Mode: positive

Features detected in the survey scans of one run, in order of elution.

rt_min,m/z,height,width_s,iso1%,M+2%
14.21,489.156,8.6e0,4,-,-
14.21,756.545,3.3e1,4,-,-
14.21,739.438,1.6e1,6,-,-
14.21,807.409,1.2e1,5,-,-
14.22,728.498,4.9e1,5,-,-
14.22,693.460,2.3e1,6,-,-
14.22,614.486,1.4e1,8,-,-
14.23,625.332,4.3e1,5,-,-
14.23,291.614,3.1e1,9,-,-
14.23,543.211,2.7e1,8,-,-
14.23,271.199,2.4e1,4,-,-
14.23,511.237,1.9e1,3,-,-
14.23,667.425,8.1e0,6,-,-
14.24,158.965,2.1e1,5,-,-
14.24,580.220,1.8e1,5,-,-
14.24,355.291,1.7e1,9,-,-
14.24,101.509,1.1e1,3,-,-
14.25,385.194,3.3e1,8,-,-
14.25,284.921,2.2e1,12,-,-
14.25,624.838,7.1e0,4,-,-
14.26,433.248,2.6e1,6,-,-
14.26,581.409,1.5e1,3,-,-
14.26,688.124,1.3e1,6,-,-
14.26,338.359,1.0e1,7,-,-
14.26,112.967,9.1e0,4,-,-
14.27,965.550,4.9e1,10,-,-
14.27,143.965,4.7e1,6,-,-
14.27,626.329,2.7e1,5,-,-
14.27,536.207,2.1e1,5,-,-
14.27,533.415,1.7e1,3,-,-
14.27,600.424,4.5e1,8,-,-
14.27,154.976,1.4e1,3,-,-
14.27,338.293,1.0e1,4,-,-
14.28,302.986,5.4e1,4,-,-
14.28,618.437,2.6e1,6,-,-
14.28,443.341,1.5e1,5,-,-
14.28,597.395,1.5e1,5,-,-
14.28,268.601,1.1e1,4,-,-
14.29,672.437,2.7e1,4,-,-
14.29,100.015,2.0e1,13,-,-
14.29,114.016,7.1e0,4,-,-
14.30,580.212,3.2e1,5,-,-
14.30,101.073,2.0e1,5,-,-
14.30,573.392,1.9e1,3,-,-
14.30,601.429,1.5e1,6,-,-
14.31,291.620,3.4e1,5,-,-
14.31,538.208,2.9e1,8,-,-
14.31,1021.470,2.8e1,18,-,-
14.31,269.098,2.5e1,5,-,-
14.31,352.321,1.3e1,5,-,-
14.31,512.740,1.1e1,5,-,-
14.31,781.329,1.1e1,4,-,-
14.32,290.616,5.1e1,14,-,-
14.32,312.270,2.3e1,3,-,-
14.32,712.491,2.0e1,3,-,-
14.32,304.982,1.8e1,4,-,-
14.32,746.575,8.1e0,4,-,-
14.32,141.982,4.2e1,8,-,-
14.32,536.196,3.1e1,9,-,-
14.32,443.347,2.3e1,7,-,-
14.32,468.293,1.8e1,7,-,-
14.33,145.960,2.5e1,8,-,-
14.33,685.136,2.0e1,5,-,-
14.33,154.971,1.6e1,10,-,-
14.34,947.551,1.5e1,5,-,-
14.34,452.419,1.3e1,3,-,-
14.34,711.210,1.2e1,5,-,-
14.34,102.131,9.1e0,6,-,-
14.34,658.521,7.4e0,3,-,-
14.35,543.199,3.2e1,11,-,-
14.35,158.962,1.6e1,8,-,-
14.35,156.990,1.1e1,5,-,-
14.36,449.264,5.0e1,8,-,-
14.36,485.298,3.9e1,8,-,-
14.36,270.605,3.3e1,15,-,-
14.36,967.563,3.2e1,6,-,-
14.36,1023.471,2.8e1,10,-,-
14.36,292.622,1.4e1,6,-,-
14.36,1026.487,1.2e1,4,-,-
14.37,449.273,5.5e1,8,-,-
14.37,542.211,3.2e1,4,-,-
14.37,687.132,1.8e1,3,-,-
14.37,621.629,8.1e0,6,-,-
14.38,140.997,3.5e1,18,-,-
14.38,967.576,3.0e1,4,-,-
14.38,540.707,1.4e1,5,-,-
14.38,101.509,1.3e1,8,-,-
14.38,487.374,1.2e1,4,-,-
14.38,140.952,7.4e0,3,-,-
14.38,969.586,1.6e1,5,-,-
14.38,1024.469,1.4e1,6,-,-
14.38,300.986,1.3e1,8,-,-
14.39,312.267,3.0e1,3,-,-
14.39,512.241,2.7e1,7,-,-
14.39,225.000,1.8e1,2,-,-
14.40,186.986,3.6e1,3,-,-
14.40,538.198,2.6e1,6,-,-
14.40,117.962,1.0e1,6,-,-
14.41,639.137,3.2e1,6,-,-
14.41,100.012,1.6e1,29,-,-
14.42,485.290,4.4e1,10,-,-
14.42,967.556,3.3e1,6,-,-
14.42,711.221,1.1e1,4,-,-
14.42,313.909,1.1e1,3,-,-
14.43,417.241,1.9e1,6,-,-
14.43,508.479,8.1e0,7,-,-
14.43,568.155,8.1e0,6,-,-
14.43,101.070,1.8e1,5,-,-
14.43,165.984,1.3e1,3,-,-
14.43,138.978,1.2e1,5,-,-
14.44,271.100,4.8e1,4,-,-
14.44,506.271,3.3e1,8,-,-
14.44,352.334,2.3e1,4,-,-
14.44,183.968,1.2e1,2,-,-
14.45,367.195,2.4e1,6,-,-
14.45,245.882,2.0e1,3,-,-
14.45,1022.459,1.5e1,9,-,-
14.45,582.245,1.1e1,4,-,-
14.46,538.203,2.5e1,4,-,-
14.46,115.970,2.2e1,5,-,-
14.46,508.272,1.3e1,5,-,-
14.46,292.606,1.2e1,4,-,-
14.46,492.453,1.0e1,4,-,-
14.46,125.977,9.6e0,5,-,-
14.47,243.888,4.2e1,2,-,-
14.47,239.240,1.0e1,5,-,-
14.47,117.967,9.1e0,6,-,-
14.48,186.980,3.0e1,6,-,-
14.48,304.979,2.7e1,3,-,-
14.48,536.194,2.7e1,3,-,-
14.48,966.542,2.1e1,4,-,-
14.48,450.280,1.5e1,9,-,-
14.48,292.118,1.2e1,6,-,-
14.48,539.686,1.0e1,4,-,-
14.49,302.985,5.4e1,5,-,-
14.49,182.971,5.0e1,6,-,-
14.49,270.603,2.9e1,6,-,-
14.49,271.604,1.8e1,5,-,-
14.50,113.017,3.5e1,63,-,-
14.51,223.994,4.1e1,5,-,-
14.51,145.963,2.1e1,9,-,-
14.51,144.990,1.5e1,5,-,-
14.52,966.574,1.8e1,4,-,-
14.53,149.025,1.0e1,6,-,-
14.53,594.604,9.1e0,5,-,-
14.54,141.990,4.5e1,5,-,-
14.54,337.281,1.9e1,8,-,-
14.54,540.683,1.8e1,6,-,-
14.54,102.127,8.6e0,7,-,-
14.54,483.280,5.7e1,24,-,-
14.54,290.612,4.6e1,4,-,-
14.54,101.071,1.8e1,6,-,-
14.54,987.544,1.4e1,4,-,-
14.55,578.200,3.8e1,4,-,-
14.56,143.964,4.8e1,4,-,-
14.56,967.562,3.1e1,3,-,-
14.56,183.969,1.1e1,4,-,-
14.57,243.894,4.6e1,5,-,-
14.57,312.266,3.6e1,8,-,-
14.57,186.981,3.5e1,3,-,-
14.57,639.123,3.0e1,7,-,-
14.57,113.020,3.0e1,6,-,-
14.57,304.985,2.0e1,11,-,-
14.57,142.992,2.0e1,15,-,-
14.57,165.993,1.5e1,4,-,-
14.57,613.224,9.1e0,4,-,-
14.58,417.247,1.5e1,3,-,-
14.58,569.147,9.1e0,5,-,-
14.59,467.273,5.4e1,8,-,-
14.59,511.725,1.4e1,5,-,-
14.59,1025.478,1.4e1,5,-,-
14.60,965.561,3.7e1,8,-,-
14.60,512.241,2.7e1,9,-,-
14.60,113.516,9.1e0,7,-,-
14.60,582.602,7.5e0,6,-,-
14.60,125.969,7.1e0,5,-,-
14.60,1023.460,2.1e1,12,-,-
14.60,536.193,1.9e1,7,-,-
14.60,352.323,1.6e1,4,38,-
14.60,486.293,1.4e1,4,-,-
14.60,114.019,8.7e0,5,-,-
14.61,302.987,4.5e1,6,-,-
14.61,967.549,2.8e1,5,-,-
14.61,270.601,2.6e1,10,-,-
14.61,538.202,1.9e1,6,-,-
14.61,101.507,1.5e1,9,-,-
14.61,503.711,1.1e1,3,-,-
14.62,113.967,1.5e1,5,-,-
14.62,642.156,9.1e0,4,-,-
14.63,186.983,4.3e1,3,-,-
14.63,115.969,2.4e1,7,-,-
14.63,584.479,1.9e1,2,-,-
14.64,1021.480,2.3e1,8,-,-
14.64,245.882,1.6e1,3,-,-
14.64,590.240,1.0e1,3,-,-
14.65,639.134,3.2e1,6,-,-
14.65,580.215,2.1e1,2,-,-
14.65,417.245,1.6e1,6,-,-
14.65,969.570,9.1e0,4,-,-
14.65,738.382,4.8e1,4,-,-
14.65,682.371,4.6e1,3,-,-
14.65,388.151,3.5e1,4,-,-
14.65,543.208,3.1e1,8,-,-
14.65,967.567,2.4e1,10,-,-
14.65,588.262,2.3e1,6,52,-
14.65,337.282,1.9e1,5,-,-
14.66,543.196,3.2e1,5,-,-
14.66,506.265,2.8e1,10,-,-
14.66,101.075,2.1e1,2,-,-
14.66,272.099,9.1e0,8,-,-
14.67,271.099,5.2e1,5,-,-
14.67,737.379,5.0e1,3,-,-
14.67,367.629,3.4e1,4,-,-
14.67,284.920,2.7e1,2,-,-
14.67,115.965,1.9e1,7,-,-
14.68,685.124,1.7e1,4,-,-
14.68,482.476,1.3e1,4,-,-
14.68,182.197,1.1e1,5,-,-
14.69,485.294,4.1e1,12,-,-
14.69,453.794,1.5e1,5,-,-
14.69,142.987,1.4e1,4,-,-
14.69,102.131,1.1e1,4,-,-
14.69,510.513,9.1e0,4,-,-
14.69,149.028,8.1e0,4,-,-
14.70,101.507,1.5e1,9,-,-
14.70,117.965,1.1e1,3,-,-
14.71,927.251,1.0e1,5,-,-
14.71,223.991,3.8e1,14,-,-
14.71,619.109,8.1e0,6,-,-
14.71,114.020,8.1e0,3,-,-
14.72,154.968,1.1e1,3,-,-
14.72,576.547,8.1e0,7,-,-
14.73,182.966,5.4e1,15,-,-
14.73,449.279,4.2e1,4,-,-
14.73,137.963,9.1e0,4,-,-
14.74,286.913,1.7e1,4,-,-
14.74,580.225,1.7e1,7,-,-
14.74,101.510,1.4e1,4,-,-
14.75,241.890,3.2e1,10,-,-
14.75,110.018,2.7e1,10,-,-
14.75,337.285,2.4e1,4,-,-
14.75,100.016,1.5e1,5,-,-
14.75,520.490,1.1e1,4,-,-
14.76,158.962,1.5e1,5,-,-
14.77,644.618,8.6e0,6,-,-
14.77,618.593,8.1e0,5,-,-
14.78,543.217,2.6e1,5,-,-
14.78,354.340,2.4e1,5,-,-
14.78,270.595,1.5e1,5,-,-
14.78,494.826,8.7e0,4,-,-
14.79,290.620,2.3e1,3,-,-
14.79,146.986,9.1e0,4,-,-
14.79,117.963,8.1e0,3,-,-
14.79,680.126,7.4e0,5,-,-
14.80,311.264,4.9e1,7,-,-
14.80,300.985,1.4e1,4,-,-
14.80,484.262,1.0e1,5,-,-
14.81,542.204,2.2e1,4,-,-
14.81,304.975,1.5e1,4,-,-
14.81,540.450,1.3e1,6,-,-
14.81,454.746,1.0e1,4,-,-
14.82,140.997,4.8e1,16,-,-
14.82,449.268,3.2e1,7,-,-
14.82,138.985,1.3e1,8,-,-
14.82,101.013,1.3e1,4,-,-
14.82,560.522,8.8e0,3,-,-
14.82,223.996,3.8e1,9,-,-
14.82,485.290,3.3e1,8,-,-
14.82,142.996,2.3e1,4,-,-
14.82,244.884,9.7e0,5,-,-
14.83,467.285,4.1e1,7,-,-
14.83,496.496,1.4e1,4,-,-
14.83,536.518,1.4e1,6,-,-
14.83,873.524,1.3e1,3,-,-
14.84,284.916,4.5e1,10,-,-
14.84,550.537,1.2e1,4,-,-
14.84,185.987,1.1e1,5,-,-
14.85,507.272,4.7e1,4,-,-
14.85,314.280,4.3e1,4,-,-
14.85,271.101,2.4e1,6,-,-
14.85,552.550,1.6e1,6,-,-
14.85,715.204,1.5e1,4,-,-
14.85,562.524,1.3e1,5,-,-
14.86,114.017,1.4e1,7,-,-
14.86,265.251,1.4e1,5,-,-
14.86,482.482,1.0e1,5,-,-
14.87,241.891,3.1e1,4,-,-
14.87,145.962,3.1e1,4,-,-
14.87,543.214,2.5e1,6,-,-
14.87,103.955,7.1e0,6,-,-
14.87,637.321,2.3e1,6,-,-
14.87,641.112,1.2e1,3,-,-
14.88,594.600,1.7e1,6,-,-
14.88,158.966,1.5e1,4,-,-
14.88,536.529,1.4e1,5,-,-
14.88,117.958,1.4e1,5,-,-
14.88,604.599,1.3e1,5,-,-
14.88,111.978,1.3e1,5,-,-
14.88,113.517,9.0e0,7,-,-
14.88,270.604,8.1e0,4,-,-
14.88,187.984,7.1e0,4,-,-
14.89,582.224,1.6e1,5,-,-
14.89,578.576,1.0e1,4,-,-
14.89,546.495,1.0e1,5,-,-
14.90,537.541,9.1e0,6,-,-
14.90,549.530,9.1e0,4,-,-
14.90,125.971,8.1e0,6,-,-
14.91,284.920,4.1e1,4,-,-
14.91,291.624,1.7e1,8,-,-
14.91,156.996,1.5e1,4,-,-
14.91,188.982,1.1e1,3,-,-
14.91,154.963,9.1e0,11,-,-
14.92,256.918,2.0e1,7,-,-
14.92,684.163,1.1e1,5,-,-
14.92,524.526,1.1e1,3,-,-
14.92,215.889,9.1e0,8,-,-
14.93,542.218,1.7e1,5,-,-
14.93,687.121,1.5e1,5,-,-
14.93,588.553,1.2e1,4,-,-
14.93,115.968,3.3e1,9,-,-
14.93,101.074,3.0e1,14,-,-
14.93,650.678,1.2e1,3,-,-
14.94,313.915,2.0e1,6,-,-
14.94,508.272,1.8e1,11,-,-
14.94,544.204,1.3e1,9,-,-
14.95,512.522,1.3e1,7,-,-
14.95,565.563,1.1e1,4,-,-
14.95,560.517,1.1e1,2,-,-
14.95,149.024,7.5e0,10,-,-
14.96,539.209,3.8e1,6,-,-
14.96,101.972,9.1e0,3,-,-
14.96,302.899,9.1e0,5,-,-
14.96,124.965,8.1e0,7,-,-
14.97,263.242,3.5e1,6,-,-
14.97,534.520,1.6e1,4,-,-
14.97,167.992,1.1e1,6,-,-
14.98,146.986,2.0e1,7,-,-
14.98,137.967,1.9e1,6,-,-
14.98,558.496,1.3e1,3,-,-
14.98,538.211,1.0e1,7,-,-
14.98,241.888,3.6e1,9,-,-
14.98,566.573,1.9e1,4,-,-
14.99,101.075,4.5e1,2,-,-
14.99,376.326,2.7e1,6,-,-
14.99,577.568,9.1e0,5,-,-
14.99,455.411,9.1e0,6,-,-
15.00,284.918,5.3e1,8,-,-
15.00,506.482,2.0e1,6,-,-
15.00,183.968,2.0e1,5,-,-
15.00,594.590,1.5e1,6,-,-
15.00,239.243,1.0e1,4,-,-
15.01,543.220,3.1e1,4,-,-
15.01,338.184,3.0e1,4,-,-
15.02,114.019,2.4e1,7,-,-
15.02,579.577,9.1e0,5,-,-
15.03,138.982,3.1e1,5,-,-
15.03,413.327,1.5e1,6,-,-
15.03,270.100,1.3e1,4,-,-
15.03,592.583,1.3e1,5,-,-
15.03,483.264,8.7e0,6,-,-
15.04,485.297,2.6e1,13,-,-
15.04,580.212,2.1e1,6,-,-
15.04,246.884,1.1e1,6,-,-
15.04,528.555,7.5e0,8,-,-
15.04,103.960,2.1e1,7,-,-
15.04,638.665,9.1e0,4,-,-
15.05,165.993,3.8e1,7,-,-
15.05,302.983,3.1e1,2,-,-
15.05,114.015,2.2e1,7,-,-
15.05,146.980,1.9e1,4,-,-
15.05,113.521,1.3e1,6,-,-
15.06,467.284,3.0e1,13,-,-
15.06,550.530,2.2e1,7,-,-
15.06,449.279,2.1e1,6,-,-
15.06,185.989,1.1e1,7,-,-
15.06,111.823,1.0e1,6,-,-
15.07,245.886,4.9e1,9,-,-
15.07,145.958,4.8e1,14,-,-
15.07,580.222,2.2e1,4,-,-
15.07,560.536,1.8e1,7,-,-
15.07,304.893,1.3e1,4,-,-
15.07,616.571,1.0e1,8,-,-
15.07,292.276,8.1e0,2,-,-
15.08,447.253,2.2e1,3,-,-
15.08,338.342,1.7e1,4,-,-
15.08,111.279,1.2e1,5,-,-
15.09,142.992,3.3e1,6,-,-
15.09,482.468,1.9e1,7,-,-
15.09,538.535,1.6e1,4,-,-
15.09,285.917,1.4e1,2,-,-
15.09,167.987,1.4e1,5,-,-
15.09,602.562,1.2e1,5,-,-
15.09,101.071,3.8e1,3,-,-
15.09,100.960,2.0e1,9,-,-
15.09,524.520,1.4e1,4,-,-
15.09,650.659,1.2e1,5,-,-
15.10,618.588,1.6e1,4,-,-
15.10,158.964,1.6e1,6,-,-
15.10,149.027,7.1e0,3,-,-
15.11,114.019,2.4e1,4,-,-
